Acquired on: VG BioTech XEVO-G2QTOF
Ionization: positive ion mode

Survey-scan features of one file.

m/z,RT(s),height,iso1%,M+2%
658.470,656,3.8e3,35,-
525.409,656,1.0e3,-,-
651.366,656,4.3e3,43,14
408.368,656,1.3e3,-,-
510.437,656,9.9e2,31,-
600.427,656,1.1e3,-,-
501.087,657,1.3e3,-,-
223.065,657,1.1e3,-,-
778.538,657,2.0e3,-,-
263.237,658,2.2e3,15,-
283.264,658,1.0e3,-,-
337.275,658,1.7e3,-,-
653.384,658,1.5e3,-,-
597.417,658,2.3e3,-,-
660.484,658,1.8e3,32,-
279.232,658,1.0e4,24,-
598.413,658,1.2e3,-,-
267.269,658,1.1e3,-,-
583.431,659,1.6e3,-,-
963.509,659,1.2e3,60,-
817.446,659,9.9e2,54,-
333.148,659,1.5e3,-,-
503.335,659,1.5e3,-,-
526.433,659,1.1e3,29,-
352.324,659,1.0e3,-,-
600.416,659,1.7e4,42,13
597.404,659,1.5e3,-,-
655.381,659,1.1e3,-,-
261.223,659,1.1e3,23,-
181.122,659,2.7e3,-,-
662.417,659,2.2e3,51,-
598.404,659,1.4e3,-,-
617.419,659,7.4e3,40,10
616.412,659,6.7e3,-,-
599.410,659,1.4e4,-,-
510.436,659,1.8e3,-,-
547.357,659,1.1e3,-,-
645.407,659,1.1e3,-,-
615.405,659,3.0e3,-,-
581.402,659,2.3e3,-,-
167.107,659,1.4e3,15,-
645.415,659,1.4e3,-,-
377.323,659,1.1e3,-,-
300.290,659,1.9e3,18,-
663.414,659,1.1e3,29,-
421.353,660,1.4e3,-,-
167.085,660,1.5e3,-,-
482.403,660,1.4e3,23,-
547.361,660,1.0e3,-,-
466.409,660,2.3e3,34,-
633.418,660,1.3e3,-,-
231.102,660,3.3e3,-,-
459.309,660,1.9e3,29,-
655.390,660,1.2e3,-,-
287.165,660,4.0e3,19,-
245.228,661,1.6e3,15,-
263.237,661,3.5e3,-,-
337.275,661,1.5e3,-,-
378.264,661,2.2e3,13,-
342.300,661,1.0e3,-,-
231.139,661,2.4e3,-,-
407.298,662,6.4e3,17,3
259.170,662,1.6e4,19,2
716.566,662,2.0e3,65,-
361.237,662,2.2e4,27,5
185.096,662,6.0e3,16,-
399.193,663,3.1e4,26,13
406.295,663,2.0e4,-,-
129.070,663,3.0e3,14,-
383.219,663,2.0e3,-,-
554.515,663,1.4e3,-,-
754.537,663,1.2e3,-,-
415.278,664,1.0e3,27,14
459.307,664,1.3e3,-,-
422.384,664,1.1e3,-,-
754.517,665,1.2e3,-,-
679.398,665,2.2e3,46,-
641.438,665,1.2e3,54,-
144.982,666,1.3e3,-,-
609.268,666,1.1e3,-,-
375.173,666,2.1e3,41,-
338.342,666,9.9e2,-,-
599.425,666,1.6e3,-,-
337.217,667,2.2e3,30,-
716.574,667,1.1e3,59,-
235.149,667,2.3e3,-,-
799.439,667,4.0e3,44,-
263.143,667,1.4e3,-,-
581.421,667,1.1e3,-,-
625.263,667,1.2e3,-,-
256.264,668,1.1e4,18,-
599.424,668,2.4e3,37,-
620.273,668,1.6e3,-,-
205.101,668,1.4e3,-,-
583.432,669,1.2e3,-,-
620.263,669,3.7e3,-,-
621.271,669,2.1e4,43,13
270.279,669,1.8e3,-,-
659.227,670,2.9e3,-,-
801.454,670,3.6e3,42,17
270.282,670,1.0e3,-,-
609.273,670,2.6e3,41,-
279.093,670,1.4e3,-,-
282.279,671,1.9e3,30,-
371.102,671,1.3e3,26,-
282.222,671,3.1e3,25,-
575.102,672,1.4e3,-,-
615.403,672,1.1e3,-,-
431.352,673,2.4e3,-,-
599.411,673,3.7e3,48,16
407.299,673,1.4e3,-,-
637.267,673,1.0e3,38,-
592.269,673,7.4e3,-,-
591.263,673,1.4e3,-,-
313.274,673,1.1e3,-,-
593.277,674,5.0e4,40,10
631.234,674,4.6e3,43,19
271.276,676,1.1e3,-,-
279.093,677,1.2e3,-,-
381.241,678,1.1e3,-,-
599.410,678,5.0e3,45,9
661.409,678,1.6e3,-,-
615.404,678,1.1e3,55,16
479.278,679,1.6e3,39,-
827.469,679,1.0e3,43,25
279.096,679,1.1e3,-,-
397.380,680,1.5e3,-,-
829.488,681,1.1e3,60,25
190.957,681,1.1e3,-,-
397.383,681,1.5e3,39,-
338.342,681,1.2e3,-,-
279.094,682,1.4e3,-,-
615.408,684,1.4e3,-,-
599.410,684,4.9e3,44,-
381.244,684,1.2e3,28,-
661.411,684,1.2e3,-,-
279.093,684,1.2e3,-,-
381.240,684,1.0e3,-,-
567.420,688,3.8e3,49,16
583.420,688,1.0e3,-,-
583.410,688,1.3e3,-,-
639.282,689,1.0e3,48,24
607.292,689,6.9e4,42,11
622.281,689,1.1e3,-,-
606.285,689,4.9e3,-,-
1213.576,689,3.4e3,69,29
1251.533,689,3.0e3,79,-
655.277,689,1.4e3,42,-
645.248,689,1.0e4,44,21
279.096,690,1.0e3,-,-
284.294,692,1.8e3,25,-
279.094,694,1.2e3,-,-
607.283,695,1.3e3,-,-
607.299,696,1.6e3,-,-
190.957,696,1.1e3,-,-
607.292,697,1.0e3,-,-
429.239,698,1.8e3,37,-
897.591,699,1.9e3,55,23
854.556,700,1.1e3,-,-
853.565,700,2.2e3,-,-
279.092,700,9.9e2,-,-
897.579,701,1.3e3,-,-
809.539,701,1.9e3,-,-
897.587,701,1.2e3,-,-
765.516,702,1.3e3,-,-
279.093,703,1.2e3,-,-
787.462,703,1.7e3,-,-
792.572,703,1.1e3,-,-
586.452,703,1.0e3,19,-
785.458,704,7.8e3,51,16
764.529,704,2.0e3,65,-
759.406,704,1.6e3,-,-
792.562,704,1.4e3,-,-
585.450,704,2.3e3,-,-
406.295,709,2.4e3,-,-
361.237,710,1.0e3,-,-
188.957,716,1.4e3,-,-
279.094,717,1.2e3,-,-
338.342,718,1.2e4,25,2
279.094,718,1.4e3,-,-
361.238,719,1.0e3,19,-
188.960,721,1.0e3,-,-
279.094,721,1.3e3,21,-
813.497,722,1.2e3,-,-
638.209,722,1.0e3,-,-
813.490,723,1.6e3,-,-
611.185,724,1.2e3,-,-
612.179,724,1.1e3,-,-
610.185,724,1.9e3,-,-
885.551,727,1.1e3,-,-
147.931,728,1.2e3,-,-
361.237,729,9.9e2,-,-
885.552,729,1.5e3,-,-
406.295,732,2.4e3,-,-
399.194,734,1.8e3,-,-
190.957,735,1.2e3,6,-
279.094,736,1.3e3,-,-
149.931,738,1.1e3,-,-
190.958,739,1.1e3,-,-
279.094,741,1.4e3,-,-
399.193,743,1.8e3,-,-
399.195,744,1.6e3,30,-
188.957,744,1.1e3,7,-
196.064,747,1.3e3,-,-
361.238,749,1.1e3,-,-
188.958,750,1.2e3,-,-
279.094,752,1.2e3,-,-
102.128,754,2.5e3,11,-
144.982,754,1.2e4,-,-
204.020,754,1.1e3,-,-
146.981,754,5.6e3,-,-
232.015,755,1.7e3,8,-
103.956,755,1.3e3,-,-
399.198,756,9.9e2,-,-
279.097,756,1.1e3,-,-
406.295,759,2.7e3,22,5
279.093,760,1.2e3,-,-
399.193,765,4.1e3,22,8
103.956,765,1.3e3,-,-
284.908,766,1.1e3,-,-
954.593,766,1.4e3,-,-
967.542,766,1.2e3,-,-
165.990,766,1.2e3,-,-
959.570,766,1.1e3,-,-
184.985,766,5.2e4,8,41
111.020,766,3.8e4,-,-
139.988,766,3.3e4,-,-
140.995,766,2.1e4,2,44
112.018,766,1.5e4,-,-
141.983,766,1.4e4,-,-
143.959,766,1.1e4,3,37
90.507,766,7.1e3,-,-
111.521,766,4.9e3,-,-
188.979,766,3.9e3,-,-
99.969,766,3.7e3,-,-
975.543,766,3.0e3,61,17
91.505,766,2.7e3,-,-
112.519,766,2.6e3,-,-
113.017,766,2.5e3,-,-
381.079,766,2.4e3,8,-
125.972,766,2.4e3,-,-
98.961,766,1.7e3,-,-
131.533,766,1.5e3,-,-
101.964,766,1.5e3,-,-
955.611,766,1.3e3,-,-
127.968,766,1.2e3,-,-
445.050,766,1.1e3,-,-
182.022,766,1.1e3,-,-
732.563,766,1.0e3,31,-
196.064,766,6.0e3,-,-
143.981,766,2.2e3,-,-
234.020,766,2.0e3,-,-
116.070,766,2.0e3,-,-
365.104,766,1.8e3,-,-
947.512,766,1.6e3,46,-
954.626,766,1.6e3,-,-
445.045,766,1.3e3,-,-
302.896,766,1.2e3,-,-
991.530,766,1.2e3,45,-
780.553,766,1.9e4,46,-
778.536,766,8.9e3,47,-
756.554,766,7.6e3,43,-
782.564,766,7.4e3,43,8
758.564,766,2.7e3,31,-
750.504,766,1.0e3,-,-
223.988,766,3.5e3,20,-
524.368,766,3.2e3,32,-
613.480,766,2.0e3,32,-
313.274,766,1.1e3,-,-
182.962,766,2.8e3,13,-
178.990,766,1.6e3,-,-
613.490,766,1.5e3,43,-
585.451,766,1.2e3,-,-
184.074,766,1.0e3,-,-
645.294,766,1.8e3,68,-
130.050,766,1.4e3,-,-
659.363,766,1.4e3,32,-
137.964,766,1.3e3,-,-
497.254,766,1.2e3,37,-
486.262,766,1.0e3,-,-
335.151,767,2.8e3,21,40
478.329,767,2.0e3,29,-
502.327,767,2.7e3,23,-
291.889,767,1.1e3,-,-
500.313,767,3.1e3,-,-
564.267,767,1.2e3,-,-
115.964,767,1.5e3,-,-
156.990,767,2.4e3,-,-
144.983,767,1.4e3,-,-
779.552,767,1.3e3,-,-
182.985,767,2.5e3,11,-
141.959,767,1.5e3,-,-
195.993,768,1.2e3,-,-
781.545,769,1.2e3,-,-
254.915,773,2.0e3,20,-
282.910,774,2.4e3,-,-
258.886,774,2.0e3,-,-
253.908,774,1.1e3,-,-
241.884,774,2.7e3,-,-
213.888,774,1.2e3,25,10
254.917,775,1.2e3,-,-
110.020,777,2.7e3,-,-
154.990,777,3.4e3,-,-
169.977,778,3.0e3,-,-
182.985,779,4.5e3,-,-
128.951,780,2.9e3,-,-
171.993,780,1.9e3,-,-
130.966,780,4.2e3,-,-
199.988,780,1.2e3,-,-
158.961,781,9.2e3,-,-
186.956,781,3.9e3,-,-
113.964,788,2.3e3,-,-
110.021,790,1.0e3,-,-
141.959,800,4.9e3,-,-
130.967,813,1.1e3,-,-
135.945,846,1.0e3,-,-
186.956,893,1.1e3,-,-
